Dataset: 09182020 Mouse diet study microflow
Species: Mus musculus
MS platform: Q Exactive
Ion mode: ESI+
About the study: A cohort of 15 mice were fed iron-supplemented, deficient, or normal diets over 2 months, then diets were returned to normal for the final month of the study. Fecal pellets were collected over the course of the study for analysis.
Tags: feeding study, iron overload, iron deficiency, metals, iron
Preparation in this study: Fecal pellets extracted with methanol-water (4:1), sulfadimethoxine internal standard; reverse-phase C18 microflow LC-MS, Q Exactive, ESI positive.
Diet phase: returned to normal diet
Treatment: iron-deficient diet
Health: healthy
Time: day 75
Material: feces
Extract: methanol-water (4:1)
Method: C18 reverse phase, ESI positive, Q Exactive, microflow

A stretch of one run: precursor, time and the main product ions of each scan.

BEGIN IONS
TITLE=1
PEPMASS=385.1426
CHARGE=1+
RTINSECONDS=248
124.0759 122
180.1020 999
303.1702 306
END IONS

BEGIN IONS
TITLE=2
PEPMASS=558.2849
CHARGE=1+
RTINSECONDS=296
89.0425 320
142.0265 36
335.2353 38
426.2632 103
442.2914 35
496.2832 32
514.2965 999
558.2835 602
END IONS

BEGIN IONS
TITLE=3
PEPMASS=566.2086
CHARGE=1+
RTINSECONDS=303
116.9941 38
180.0117 59
290.9731 45
320.1194 45
330.4025 38
409.2036 192
427.2164 999
439.4913 39
445.2263 817
450.2344 50
463.2364 61
507.1747 89
525.1835 635
543.1934 603
546.5602 47
552.5905 41
556.7450 39
566.2076 68
END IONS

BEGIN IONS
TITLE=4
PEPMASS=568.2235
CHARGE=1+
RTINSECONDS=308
393.2097 257
411.2208 545
429.2315 396
447.2422 332
465.2540 37
491.1782 62
509.1887 163
527.1990 999
545.2090 195
568.2233 34
END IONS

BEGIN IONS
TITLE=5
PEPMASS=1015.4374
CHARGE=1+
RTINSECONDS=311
223.1697 36
355.2632 255
356.2645 45
373.2733 125
393.2099 127
411.2209 254
413.2674 128
429.2336 405
437.8058 36
447.2416 241
465.2531 42
468.0950 39
491.1775 67
509.1874 117
527.1991 999
545.2068 71
885.1902 36
999.4547 38
END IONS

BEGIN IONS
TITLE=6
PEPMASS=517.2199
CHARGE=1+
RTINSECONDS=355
142.9387 999
517.2231 142
END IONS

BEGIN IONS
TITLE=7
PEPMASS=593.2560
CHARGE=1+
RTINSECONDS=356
201.1640 118
215.1792 34
395.2254 384
413.2366 638
431.2473 257
436.2534 31
449.2578 52
493.1935 363
511.2041 999
529.2160 192
552.2329 55
END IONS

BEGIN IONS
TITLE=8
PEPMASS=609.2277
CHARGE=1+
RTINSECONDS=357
113.9641 74
211.9310 40
407.1654 49
409.1832 100
411.1985 999
429.2090 247
447.2150 35
452.2258 50
509.1660 382
527.1766 153
END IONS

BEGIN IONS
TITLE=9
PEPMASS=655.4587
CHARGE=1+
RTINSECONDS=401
333.1513 34
335.1668 207
336.1826 57
337.1825 999
353.1771 30
355.1930 477
373.2058 41
378.2095 87
655.4617 84
END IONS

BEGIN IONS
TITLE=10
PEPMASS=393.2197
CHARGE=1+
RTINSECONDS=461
147.0932 46
307.1337 70
309.1522 261
311.1663 253
327.1608 99
329.1775 999
347.1885 383
352.1930 83
370.2038 72
END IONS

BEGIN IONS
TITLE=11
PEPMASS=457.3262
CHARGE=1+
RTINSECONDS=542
91.8846 38
95.9438 33
104.9927 546
111.0043 31
119.0081 158
126.9168 31
171.0144 82
179.0870 29
197.0665 44
252.8746 32
290.2226 36
378.4551 38
397.3042 51
434.3513 65
457.3264 999
END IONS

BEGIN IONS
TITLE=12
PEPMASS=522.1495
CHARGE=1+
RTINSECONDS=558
91.0578 93
149.0452 161
167.0555 186
239.0946 75
281.0510 146
283.0306 51
299.0618 999
344.9764 136
359.0278 53
415.0371 112
503.1063 39
END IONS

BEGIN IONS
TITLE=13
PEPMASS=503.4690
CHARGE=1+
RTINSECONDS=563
164.0833 217
165.0911 396
205.1227 70
430.3808 999
END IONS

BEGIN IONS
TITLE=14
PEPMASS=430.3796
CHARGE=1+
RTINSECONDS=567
90.9772 71
136.0884 41
158.9641 67
164.0833 386
165.0911 783
166.0946 43
205.1225 115
226.9515 64
430.3805 999
END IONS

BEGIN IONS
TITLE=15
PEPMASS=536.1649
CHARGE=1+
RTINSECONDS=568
91.0579 97
149.0450 201
167.0555 230
221.0844 42
223.0636 43
225.0430 43
239.0949 75
281.0511 186
283.0305 70
299.0617 999
344.9765 130
359.0286 75
415.0369 129
503.1075 49
END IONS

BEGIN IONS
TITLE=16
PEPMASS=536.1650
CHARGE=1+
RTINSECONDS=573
91.0578 95
149.0450 213
167.0555 206
221.0839 42
223.0638 49
225.0430 52
239.0952 81
252.2679 37
264.2686 168
281.0513 167
283.0303 68
299.0617 999
344.9764 147
359.0271 64
415.0368 125
503.1056 45
END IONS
